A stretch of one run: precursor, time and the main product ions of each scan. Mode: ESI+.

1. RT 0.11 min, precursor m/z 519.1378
70.9392 30
73.0467 680
91.0572 590
149.0445 432
167.0551 485
221.0842 50
223.0628 33
225.0425 164
239.0957 49
266.9989 242
281.0500 333
281.0780 30
283.0294 267
299.0610 999
326.9660 33
344.9757 412
359.0274 48
415.0323 213

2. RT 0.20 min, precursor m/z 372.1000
73.0467 739
74.0462 155
75.0262 59
79.9681 38
91.0572 999
92.0560 129
131.0770 42
134.1491 42
251.9558 54
268.0002 59
269.9789 376
285.0097 303
286.0091 630
300.0600 45
356.0694 849

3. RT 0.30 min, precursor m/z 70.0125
56.9650 999
58.5047 144
67.5099 187
68.0494 67

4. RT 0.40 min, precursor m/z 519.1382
73.0467 641
91.0573 609
112.8480 34
149.0446 469
167.0554 510
169.1585 36
223.0625 54
225.0426 93
265.0199 42
266.9994 190
281.0495 307
283.0295 241
299.0615 999
344.9757 354
359.0272 70
415.0350 96

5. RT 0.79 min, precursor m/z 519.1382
52.9021 39
73.0467 425
91.0572 613
149.0446 496
167.0550 443
223.0632 49
225.0424 82
235.2945 45
239.0944 65
266.9982 184
281.0511 300
283.0300 191
299.0609 999
344.9758 319
359.0268 75
415.0364 315

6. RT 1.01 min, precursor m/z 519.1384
51.9565 49
73.0467 434
83.0818 44
91.0572 415
149.0445 421
167.0556 314
225.0426 113
239.0937 107
267.0001 251
281.0514 258
283.0305 131
299.0613 999
344.9757 262
423.2986 60

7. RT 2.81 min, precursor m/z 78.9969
51.0232 37
53.0389 229
56.9650 192
58.5048 30
60.9866 247
61.0107 39
63.9978 91
67.5099 41
76.5150 11
77.0383 72
78.9969 999

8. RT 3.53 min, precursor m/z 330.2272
137.0082 106
153.0031 544
155.0187 223
156.9981 30
171.0136 999
178.0347 52
194.0297 127
221.1020 141
223.1176 38
239.1125 259
246.1335 30
262.1285 48
289.2007 119
307.2113 252

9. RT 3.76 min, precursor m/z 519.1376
73.0467 534
91.0573 540
114.0732 159
149.0447 498
167.0551 439
190.0712 53
221.0838 67
223.0632 50
225.0425 163
227.0215 31
239.0952 70
265.0193 37
266.9987 252
281.0505 347
283.0299 265
299.0611 999
322.0766 41
344.9758 308
359.0271 95
367.9916 43
415.0359 187

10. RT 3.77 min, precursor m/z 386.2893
95.0854 31
137.0083 93
153.0031 499
155.0187 251
156.9980 37
171.0136 999
172.9929 34
178.0347 58
184.0729 37
194.0298 149
249.1332 82
251.1487 64
267.1438 189
274.1656 42
345.2631 73
363.2736 222
368.3394 33

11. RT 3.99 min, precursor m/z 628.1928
59.0493 98
61.0106 40
73.0467 858
75.0260 32
91.0572 990
114.0732 310
149.0446 152
167.0551 125
209.0112 39
223.0633 403
225.0425 872
227.0217 165
265.0192 31
266.9985 160
268.9779 309
281.0502 145
283.0298 199
285.0092 660
297.0818 87
299.0611 455
303.0207 38
324.9862 32
341.0172 51
355.0692 999
359.0276 178
371.1005 504
373.0797 64
429.0879 164
445.1192 58

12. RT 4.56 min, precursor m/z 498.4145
93.0360 31
137.0082 110
153.0030 525
155.0186 224
156.9982 54
171.0136 999
172.9932 44
178.0349 69
194.0296 172
221.1020 68
239.1127 141
391.3046 75
407.2984 30
457.3875 58
475.3987 247

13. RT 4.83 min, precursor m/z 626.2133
59.0494 389
73.0468 787
91.0573 999
95.9690 38
114.0734 387
149.0447 181
164.9366 34
167.0551 60
209.0126 42
223.0631 386
225.0424 805
227.0219 196
266.9987 180
268.9781 332
281.0503 223
283.0304 167
285.0096 656
297.0815 61
299.0614 583
314.2903 52
355.0687 945
359.0288 243
371.1000 358
429.0857 69
430.3904 43
445.1283 47
539.9434 39

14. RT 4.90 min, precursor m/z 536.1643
73.0467 380
91.0573 409
114.0730 127
149.0446 384
167.0551 355
190.0710 43
221.0836 77
223.0636 53
225.0424 137
239.0951 56
266.9983 152
281.0506 298
283.0293 239
299.0613 999
322.0777 58
344.9753 174
359.0298 89
415.0360 209
503.1045 95

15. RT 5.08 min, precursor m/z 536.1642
73.0467 243
91.0572 329
114.0734 108
149.0447 314
167.0550 284
225.0421 75
239.0940 90
266.9985 94
281.0504 249
283.0301 159
299.0609 999
344.9758 176
359.0276 80
415.0345 189
503.1016 68

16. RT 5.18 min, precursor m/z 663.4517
57.0701 490
59.0493 49
91.0541 70
147.1165 72
233.0358 61
251.0463 157
327.0772 999
383.1397 673
439.2022 660
495.2648 513
551.3274 522
607.3897 380
663.4518 69

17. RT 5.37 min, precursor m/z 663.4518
57.0701 476
91.0541 56
147.1165 75
153.0696 36
233.0354 54
251.0463 155
327.0773 999
383.1397 660
439.2023 619
495.2647 541
551.3276 642
607.3900 402
663.4514 73

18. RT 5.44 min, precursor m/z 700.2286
57.0335 30
59.0494 100
73.0468 655
91.0573 999
114.0731 309
149.0448 132
167.0554 127
223.0639 130
225.0424 507
227.0224 115
266.9986 178
268.9771 238
281.0507 134
283.0297 180
285.0094 480
297.0826 97
299.0613 603
341.0153 51
355.0691 762
359.0267 279
371.1001 333
373.0804 36
429.0882 204
444.7375 34
445.1206 51
666.9481 30

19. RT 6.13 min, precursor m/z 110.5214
77.9986 50
78.9988 69
87.0039 295
88.0041 999
97.0094 398
98.9612 31

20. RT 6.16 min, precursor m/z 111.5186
57.9350 42
78.9987 55
79.9965 31
88.0041 999
89.0017 528
97.0094 374
98.0071 184
98.9609 32

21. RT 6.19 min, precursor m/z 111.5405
70.9417 52
78.9988 57
79.9965 80
88.0041 960
89.0018 999
97.0093 339
98.0071 428
98.9611 34
100.0140 43
100.9564 38

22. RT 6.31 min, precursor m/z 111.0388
78.9987 52
88.0041 999
97.0094 328

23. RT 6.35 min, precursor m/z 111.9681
59.9303 31
70.9417 354
79.9964 59
84.0807 45
88.0041 88
88.9522 99
89.0018 999
97.0094 38
98.0071 409
111.9682 50

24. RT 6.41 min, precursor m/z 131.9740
60.9865 51
69.0697 36
72.0805 32
78.9969 88
80.9926 81
86.0962 443
90.9031 458
97.0075 124
99.0031 509
104.0083 101
108.9135 46
122.0190 999

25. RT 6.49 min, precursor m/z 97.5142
55.0180 36
55.0544 30
55.9346 231
56.0495 34
56.9424 999
56.9650 678
69.0447 40
70.0287 33
70.0649 33
72.9370 719
86.0062 101
90.9473 46

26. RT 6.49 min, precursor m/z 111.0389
78.9986 51
87.0039 82
88.0041 999
97.0094 368
98.9611 35

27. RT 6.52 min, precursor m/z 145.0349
62.9292 519
78.9968 30
103.9554 290
121.9659 999
122.0190 251
131.9616 31

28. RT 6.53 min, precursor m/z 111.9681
70.9417 844
79.9964 47
84.0806 44
88.0040 99
88.9522 208
89.0018 999
97.0094 40
98.0071 382
111.9681 124

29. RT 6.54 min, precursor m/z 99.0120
57.9349 226
71.0491 173
72.9369 280
77.9987 222
78.9994 45
87.0039 999
88.0041 204
90.9476 212
96.0093 34
97.0095 92

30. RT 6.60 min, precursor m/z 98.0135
55.9346 106
56.9424 501
56.9649 325
72.9370 445
77.9986 132
87.0039 999
90.9475 128

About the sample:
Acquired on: Q Exactive
Run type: blank
Method: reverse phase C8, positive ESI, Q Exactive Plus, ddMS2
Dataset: Mice GIMap Large-Intestine Positive
Accession: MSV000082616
